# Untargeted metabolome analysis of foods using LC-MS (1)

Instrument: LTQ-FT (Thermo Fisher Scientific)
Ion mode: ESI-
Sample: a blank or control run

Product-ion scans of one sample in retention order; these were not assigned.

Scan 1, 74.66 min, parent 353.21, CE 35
mz: 211.55, int: 51
mz: 229.34, int: 31
mz: 241.10, int: 67
mz: 255.27, int: 51
mz: 259.26, int: 92
mz: 297.30, int: 60
mz: 309.08, int: 114
mz: 311.22, int: 30
mz: 317.27, int: 58
mz: 319.56, int: 30
mz: 335.37, int: 999
mz: 337.26, int: 223

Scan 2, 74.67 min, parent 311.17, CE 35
mz: 123.17, int: 45
mz: 130.90, int: 43
mz: 170.03, int: 119
mz: 182.96, int: 999
mz: 184.03, int: 187
mz: 197.05, int: 227
mz: 239.19, int: 36
mz: 240.30, int: 36
mz: 247.43, int: 55
mz: 249.41, int: 137
mz: 267.26, int: 90
mz: 275.15, int: 41
mz: 293.19, int: 690
mz: 311.39, int: 148

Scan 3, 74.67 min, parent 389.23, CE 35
mz: 217.16, int: 63
mz: 219.15, int: 82
mz: 247.13, int: 162
mz: 261.23, int: 133
mz: 275.24, int: 165
mz: 280.99, int: 114
mz: 287.15, int: 62
mz: 289.23, int: 194
mz: 301.19, int: 75
mz: 345.10, int: 132
mz: 353.33, int: 295
mz: 359.06, int: 71
mz: 371.24, int: 999
mz: 372.32, int: 190

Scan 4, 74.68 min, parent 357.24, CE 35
mz: 263.31, int: 36
mz: 271.21, int: 31
mz: 313.25, int: 74
mz: 321.34, int: 35
mz: 323.40, int: 79
mz: 339.25, int: 999
mz: 341.40, int: 199

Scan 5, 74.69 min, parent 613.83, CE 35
mz: 282.00, int: 422
mz: 326.17, int: 311
mz: 357.10, int: 558
mz: 420.60, int: 379
mz: 459.29, int: 364
mz: 469.60, int: 310
mz: 553.35, int: 347
mz: 567.18, int: 999
mz: 568.07, int: 353
mz: 570.13, int: 980
mz: 572.00, int: 952
mz: 578.17, int: 753
mz: 595.87, int: 599
mz: 604.36, int: 536

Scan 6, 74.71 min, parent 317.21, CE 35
mz: 299.21, int: 999

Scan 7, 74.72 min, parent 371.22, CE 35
mz: 259.14, int: 31
mz: 277.31, int: 37
mz: 297.20, int: 34
mz: 325.22, int: 56
mz: 327.15, int: 141
mz: 329.03, int: 36
mz: 335.38, int: 77
mz: 342.33, int: 44
mz: 353.27, int: 999
mz: 355.36, int: 81

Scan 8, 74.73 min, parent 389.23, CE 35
mz: 219.24, int: 141
mz: 227.28, int: 95
mz: 247.12, int: 215
mz: 261.15, int: 166
mz: 289.28, int: 258
mz: 303.23, int: 210
mz: 327.19, int: 89
mz: 342.14, int: 276
mz: 343.11, int: 111
mz: 345.07, int: 144
mz: 353.35, int: 215
mz: 359.15, int: 107
mz: 371.23, int: 999
mz: 373.20, int: 99

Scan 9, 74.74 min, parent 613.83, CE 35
mz: 279.76, int: 201
mz: 327.36, int: 165
mz: 355.34, int: 170
mz: 427.28, int: 110
mz: 461.02, int: 131
mz: 515.41, int: 161
mz: 539.36, int: 168
mz: 545.05, int: 105
mz: 567.73, int: 999
mz: 591.07, int: 226
mz: 595.25, int: 409
mz: 596.86, int: 103
mz: 608.49, int: 133
mz: 613.84, int: 153

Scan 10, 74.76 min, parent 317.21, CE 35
mz: 270.85, int: 35
mz: 299.31, int: 999

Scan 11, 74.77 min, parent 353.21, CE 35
mz: 259.27, int: 118
mz: 309.06, int: 131
mz: 317.32, int: 56
mz: 335.26, int: 999
mz: 337.41, int: 140

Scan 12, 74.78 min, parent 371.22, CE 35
mz: 325.35, int: 91
mz: 327.10, int: 40
mz: 335.31, int: 56
mz: 353.32, int: 999
mz: 355.03, int: 43

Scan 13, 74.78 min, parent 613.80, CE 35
mz: 315.91, int: 140
mz: 411.25, int: 129
mz: 417.62, int: 159
mz: 458.14, int: 150
mz: 460.38, int: 275
mz: 513.20, int: 271
mz: 519.37, int: 140
mz: 526.47, int: 406
mz: 545.21, int: 148
mz: 567.34, int: 999
mz: 569.00, int: 188
mz: 570.23, int: 467
mz: 581.47, int: 178
mz: 595.28, int: 209

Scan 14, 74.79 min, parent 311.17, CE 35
mz: 169.88, int: 44
mz: 182.96, int: 999
mz: 184.06, int: 279
mz: 197.08, int: 130
mz: 198.15, int: 52
mz: 209.37, int: 42
mz: 225.28, int: 47
mz: 247.34, int: 39
mz: 249.11, int: 143
mz: 267.26, int: 118
mz: 269.37, int: 43
mz: 281.22, int: 79
mz: 293.22, int: 595
mz: 311.28, int: 191

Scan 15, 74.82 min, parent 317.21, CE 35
mz: 299.23, int: 999

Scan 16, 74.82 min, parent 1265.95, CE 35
mz: 987.56, int: 90
mz: 1106.02, int: 999
mz: 1183.77, int: 278
mz: 1222.40, int: 545
mz: 1247.42, int: 158

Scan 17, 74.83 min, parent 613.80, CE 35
mz: 317.24, int: 246
mz: 325.13, int: 246
mz: 494.31, int: 122
mz: 523.65, int: 225
mz: 528.13, int: 151
mz: 543.27, int: 87
mz: 553.79, int: 310
mz: 567.15, int: 628
mz: 569.04, int: 106
mz: 577.13, int: 103
mz: 578.45, int: 149
mz: 595.11, int: 999
mz: 596.28, int: 156
mz: 613.87, int: 203

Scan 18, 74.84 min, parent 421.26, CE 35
mz: 167.31, int: 252
mz: 239.18, int: 196
mz: 243.18, int: 224
mz: 309.34, int: 165
mz: 313.17, int: 195
mz: 325.46, int: 356
mz: 339.41, int: 285
mz: 341.44, int: 743
mz: 355.14, int: 107
mz: 357.34, int: 999
mz: 367.19, int: 170
mz: 374.99, int: 927
mz: 377.39, int: 305
mz: 402.87, int: 647

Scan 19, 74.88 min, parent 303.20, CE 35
mz: 285.21, int: 999

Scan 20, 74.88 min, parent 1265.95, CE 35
mz: 395.63, int: 56
mz: 1005.78, int: 70
mz: 1105.95, int: 999
mz: 1222.26, int: 46
mz: 1265.83, int: 35

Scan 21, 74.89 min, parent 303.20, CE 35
mz: 285.20, int: 186
mz: 286.26, int: 999
mz: 288.16, int: 36

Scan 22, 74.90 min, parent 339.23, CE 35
mz: 183.02, int: 244
mz: 184.15, int: 38
mz: 224.97, int: 30
mz: 266.94, int: 42
mz: 295.20, int: 55
mz: 303.17, int: 39
mz: 321.26, int: 999
mz: 321.91, int: 97
mz: 323.24, int: 119

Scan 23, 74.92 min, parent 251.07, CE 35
mz: 146.05, int: 14
mz: 169.26, int: 19
mz: 178.26, int: 15
mz: 179.05, int: 15
mz: 195.15, int: 25
mz: 207.23, int: 96
mz: 208.10, int: 54
mz: 209.16, int: 85
mz: 214.97, int: 31
mz: 222.04, int: 77
mz: 223.14, int: 110
mz: 232.94, int: 35
mz: 233.92, int: 32
mz: 251.12, int: 999

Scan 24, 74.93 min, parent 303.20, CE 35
mz: 285.20, int: 999
mz: 287.26, int: 34

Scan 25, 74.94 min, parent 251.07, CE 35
mz: 171.22, int: 91
mz: 179.14, int: 92
mz: 181.93, int: 66
mz: 197.23, int: 70
mz: 198.28, int: 72
mz: 207.07, int: 130
mz: 208.14, int: 193
mz: 209.45, int: 219
mz: 216.86, int: 60
mz: 223.02, int: 233
mz: 224.06, int: 209
mz: 233.21, int: 103
mz: 234.31, int: 105
mz: 251.03, int: 999

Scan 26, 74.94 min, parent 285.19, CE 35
mz: 223.21, int: 33
mz: 225.06, int: 54
mz: 239.02, int: 43
mz: 241.23, int: 999
mz: 249.20, int: 89
mz: 267.17, int: 802
mz: 268.12, int: 64
mz: 269.28, int: 445

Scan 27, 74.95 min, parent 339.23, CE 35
mz: 183.05, int: 278
mz: 184.10, int: 47
mz: 239.21, int: 31
mz: 240.29, int: 31
mz: 291.06, int: 39
mz: 321.25, int: 999
mz: 322.26, int: 34
mz: 323.22, int: 200

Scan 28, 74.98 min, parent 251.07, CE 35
mz: 116.84, int: 15
mz: 167.21, int: 14
mz: 174.11, int: 24
mz: 193.92, int: 18
mz: 194.98, int: 14
mz: 206.20, int: 29
mz: 207.12, int: 136
mz: 208.16, int: 54
mz: 209.13, int: 25
mz: 222.14, int: 53
mz: 223.14, int: 92
mz: 223.99, int: 13
mz: 233.07, int: 36
mz: 251.10, int: 999

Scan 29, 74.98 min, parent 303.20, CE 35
mz: 285.21, int: 999

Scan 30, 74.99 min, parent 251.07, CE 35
mz: 116.78, int: 83
mz: 123.93, int: 74
mz: 146.19, int: 109
mz: 168.84, int: 74
mz: 179.14, int: 129
mz: 181.05, int: 185
mz: 206.13, int: 115
mz: 207.40, int: 284
mz: 208.28, int: 254
mz: 208.99, int: 124
mz: 223.08, int: 156
mz: 224.18, int: 99
mz: 233.33, int: 223
mz: 251.13, int: 999

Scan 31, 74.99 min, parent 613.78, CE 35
mz: 231.06, int: 459
mz: 269.15, int: 667
mz: 282.93, int: 288
mz: 457.05, int: 321
mz: 511.22, int: 250
mz: 517.36, int: 377
mz: 539.44, int: 999
mz: 555.16, int: 499
mz: 556.43, int: 268
mz: 568.10, int: 442
mz: 571.72, int: 331
mz: 578.15, int: 522
mz: 595.08, int: 345
mz: 613.78, int: 399

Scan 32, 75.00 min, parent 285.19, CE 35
mz: 169.22, int: 42
mz: 223.15, int: 94
mz: 239.28, int: 46
mz: 241.29, int: 999
mz: 249.14, int: 69
mz: 257.32, int: 34
mz: 267.13, int: 677
mz: 268.20, int: 125
mz: 269.23, int: 357

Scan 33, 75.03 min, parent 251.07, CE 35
mz: 136.09, int: 51
mz: 149.94, int: 30
mz: 164.93, int: 40
mz: 188.28, int: 52
mz: 194.99, int: 173
mz: 196.09, int: 38
mz: 207.13, int: 214
mz: 207.89, int: 69
mz: 209.36, int: 132
mz: 222.24, int: 96
mz: 223.20, int: 324
mz: 223.95, int: 44
mz: 234.14, int: 57
mz: 251.15, int: 999

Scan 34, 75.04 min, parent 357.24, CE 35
mz: 257.07, int: 32
mz: 285.49, int: 47
mz: 311.21, int: 57
mz: 313.06, int: 68
mz: 323.26, int: 63
mz: 339.30, int: 999
mz: 341.18, int: 191

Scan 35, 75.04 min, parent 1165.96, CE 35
mz: 817.00, int: 81
mz: 850.96, int: 52
mz: 906.05, int: 197
mz: 1005.97, int: 999
mz: 1147.60, int: 67

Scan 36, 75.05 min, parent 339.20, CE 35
mz: 169.98, int: 35
mz: 183.04, int: 409
mz: 183.79, int: 37
mz: 197.90, int: 44
mz: 293.23, int: 60
mz: 295.23, int: 72
mz: 303.35, int: 33
mz: 311.38, int: 40
mz: 321.27, int: 999
mz: 323.36, int: 302

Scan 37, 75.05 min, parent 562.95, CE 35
mz: 367.96, int: 203
mz: 443.25, int: 119
mz: 475.31, int: 107
mz: 488.77, int: 148
mz: 507.29, int: 152
mz: 511.14, int: 211
mz: 515.61, int: 160
mz: 516.44, int: 428
mz: 517.44, int: 424
mz: 518.38, int: 201
mz: 521.90, int: 151
mz: 544.29, int: 204
mz: 545.38, int: 999
mz: 553.82, int: 133

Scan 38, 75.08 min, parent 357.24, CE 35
mz: 229.28, int: 39
mz: 243.26, int: 36
mz: 263.38, int: 31
mz: 271.25, int: 42
mz: 299.25, int: 56
mz: 311.15, int: 64
mz: 313.07, int: 40
mz: 323.32, int: 63
mz: 339.33, int: 999
mz: 341.29, int: 128

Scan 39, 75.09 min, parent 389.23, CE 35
mz: 219.22, int: 88
mz: 233.32, int: 117
mz: 247.26, int: 265
mz: 261.02, int: 192
mz: 275.19, int: 211
mz: 289.26, int: 154
mz: 303.30, int: 119
mz: 339.50, int: 133
mz: 343.19, int: 142
mz: 353.23, int: 153
mz: 370.16, int: 173
mz: 371.22, int: 999
mz: 372.41, int: 223
mz: 373.32, int: 146

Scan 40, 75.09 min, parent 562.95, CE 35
mz: 325.55, int: 259
mz: 349.43, int: 456
mz: 417.25, int: 105
mz: 425.56, int: 195
mz: 508.31, int: 139
mz: 516.17, int: 658
mz: 516.89, int: 999
mz: 518.74, int: 122
mz: 519.71, int: 303
mz: 521.30, int: 225
mz: 536.28, int: 127
mz: 544.56, int: 807
mz: 545.42, int: 379
mz: 554.13, int: 111

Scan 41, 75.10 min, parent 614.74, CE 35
mz: 250.22, int: 275
mz: 375.12, int: 389
mz: 428.85, int: 308
mz: 459.04, int: 542
mz: 514.19, int: 627
mz: 518.23, int: 603
mz: 540.46, int: 350
mz: 551.06, int: 477
mz: 568.17, int: 663
mz: 575.94, int: 999
mz: 579.48, int: 567
mz: 580.37, int: 244
mz: 596.15, int: 378
mz: 596.83, int: 377

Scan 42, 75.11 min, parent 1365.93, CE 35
mz: 502.05, int: 415
mz: 646.09, int: 323
mz: 844.03, int: 193
mz: 1206.18, int: 999

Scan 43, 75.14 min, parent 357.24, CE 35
mz: 243.21, int: 31
mz: 285.38, int: 51
mz: 313.32, int: 31
mz: 315.09, int: 33
mz: 323.29, int: 70
mz: 339.27, int: 999
mz: 341.18, int: 104

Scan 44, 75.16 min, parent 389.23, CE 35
mz: 199.38, int: 107
mz: 233.18, int: 184
mz: 245.29, int: 138
mz: 247.24, int: 214
mz: 261.21, int: 291
mz: 275.23, int: 121
mz: 289.05, int: 132
mz: 303.34, int: 164
mz: 315.44, int: 129
mz: 337.36, int: 127
mz: 343.17, int: 271
mz: 345.10, int: 117
mz: 371.19, int: 999
mz: 372.13, int: 164

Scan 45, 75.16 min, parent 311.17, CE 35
mz: 169.93, int: 45
mz: 183.05, int: 999
mz: 184.08, int: 201
mz: 197.13, int: 124
mz: 227.24, int: 48
mz: 239.06, int: 53
mz: 242.99, int: 52
mz: 247.52, int: 47
mz: 249.33, int: 132
mz: 253.12, int: 44
mz: 265.03, int: 72
mz: 267.15, int: 155
mz: 293.21, int: 627
mz: 311.25, int: 196

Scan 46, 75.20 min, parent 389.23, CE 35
mz: 129.09, int: 68
mz: 199.16, int: 96
mz: 219.13, int: 114
mz: 233.10, int: 103
mz: 247.20, int: 132
mz: 259.12, int: 71
mz: 261.23, int: 109
mz: 275.10, int: 238
mz: 289.24, int: 135
mz: 315.42, int: 94
mz: 353.22, int: 170
mz: 370.72, int: 255
mz: 371.37, int: 999
mz: 373.35, int: 180

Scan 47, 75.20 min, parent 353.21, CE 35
mz: 257.28, int: 30
mz: 259.26, int: 93
mz: 335.26, int: 999
mz: 336.60, int: 72
mz: 337.34, int: 247

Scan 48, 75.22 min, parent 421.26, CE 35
mz: 215.17, int: 204
mz: 237.12, int: 194
mz: 325.48, int: 415
mz: 341.41, int: 302
mz: 352.95, int: 270
mz: 357.17, int: 929
mz: 363.09, int: 191
mz: 375.12, int: 970
mz: 377.00, int: 345
mz: 384.04, int: 169
mz: 385.48, int: 145
mz: 386.23, int: 254
mz: 403.28, int: 999
mz: 404.19, int: 340

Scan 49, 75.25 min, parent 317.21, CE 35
mz: 299.25, int: 999

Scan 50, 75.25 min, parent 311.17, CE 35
mz: 183.05, int: 999
mz: 183.98, int: 277
mz: 197.08, int: 126
mz: 198.08, int: 39
mz: 225.24, int: 32
mz: 248.42, int: 55
mz: 249.32, int: 113
mz: 267.20, int: 132
mz: 283.40, int: 32
mz: 291.14, int: 45
mz: 293.23, int: 754
mz: 295.09, int: 34
mz: 297.06, int: 34
mz: 311.21, int: 220

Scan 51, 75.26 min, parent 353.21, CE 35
mz: 243.20, int: 34
mz: 259.31, int: 74
mz: 309.08, int: 84
mz: 310.19, int: 44
mz: 335.29, int: 999
mz: 337.31, int: 289

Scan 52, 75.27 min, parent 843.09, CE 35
mz: 497.99, int: 90
mz: 572.54, int: 90
mz: 574.02, int: 125
mz: 624.03, int: 449
mz: 747.59, int: 278
mz: 763.24, int: 71
mz: 783.09, int: 94
mz: 798.20, int: 140
mz: 801.24, int: 203
mz: 806.88, int: 78
mz: 825.00, int: 510
mz: 827.11, int: 271
mz: 832.98, int: 999
mz: 834.99, int: 277

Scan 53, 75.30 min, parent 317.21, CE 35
mz: 299.24, int: 999

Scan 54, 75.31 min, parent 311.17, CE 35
mz: 169.98, int: 72
mz: 183.04, int: 999
mz: 184.02, int: 253
mz: 196.95, int: 71
mz: 198.08, int: 133
mz: 211.07, int: 48
mz: 225.07, int: 33
mz: 242.97, int: 47
mz: 247.35, int: 32
mz: 249.26, int: 101
mz: 267.10, int: 242
mz: 293.17, int: 658
mz: 294.08, int: 100
mz: 311.33, int: 186

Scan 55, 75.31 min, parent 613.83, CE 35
mz: 247.10, int: 216
mz: 386.29, int: 250
mz: 469.33, int: 147
mz: 493.75, int: 321
mz: 528.18, int: 220
mz: 551.83, int: 280
mz: 567.39, int: 531
mz: 569.16, int: 511
mz: 570.76, int: 165
mz: 575.20, int: 325
mz: 577.11, int: 162
mz: 595.65, int: 999
mz: 596.27, int: 308
mz: 613.79, int: 123

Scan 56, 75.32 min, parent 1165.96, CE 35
mz: 723.82, int: 31
mz: 1006.07, int: 999
mz: 1029.77, int: 51

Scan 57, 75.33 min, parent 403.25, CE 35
mz: 153.16, int: 92
mz: 190.99, int: 70
mz: 213.33, int: 76
mz: 289.25, int: 142
mz: 330.98, int: 110
mz: 335.34, int: 206
mz: 339.43, int: 463
mz: 357.12, int: 881
mz: 358.95, int: 333
mz: 360.09, int: 155
mz: 367.38, int: 134
mz: 371.20, int: 79
mz: 385.15, int: 999
mz: 386.61, int: 77

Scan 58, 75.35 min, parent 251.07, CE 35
mz: 140.24, int: 18
mz: 169.15, int: 15
mz: 179.02, int: 27
mz: 183.11, int: 19
mz: 195.26, int: 22
mz: 204.93, int: 39
mz: 207.03, int: 125
mz: 208.15, int: 47
mz: 209.13, int: 93
mz: 215.08, int: 21
mz: 222.17, int: 49
mz: 223.20, int: 82
mz: 233.14, int: 48
mz: 251.05, int: 999

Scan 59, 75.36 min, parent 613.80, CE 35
mz: 299.47, int: 195
mz: 389.03, int: 205
mz: 442.02, int: 206
mz: 471.53, int: 401
mz: 518.22, int: 325
mz: 525.54, int: 182
mz: 529.93, int: 278
mz: 540.28, int: 230
mz: 549.61, int: 150
mz: 567.80, int: 999
mz: 577.15, int: 179
mz: 595.23, int: 649
mz: 596.10, int: 870
mz: 596.99, int: 311

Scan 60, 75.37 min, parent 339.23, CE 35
mz: 183.01, int: 283
mz: 184.14, int: 36
mz: 271.37, int: 37
mz: 275.27, int: 42
mz: 294.72, int: 87
mz: 295.35, int: 48
mz: 303.22, int: 32
mz: 321.24, int: 999
mz: 321.91, int: 54
mz: 323.28, int: 129
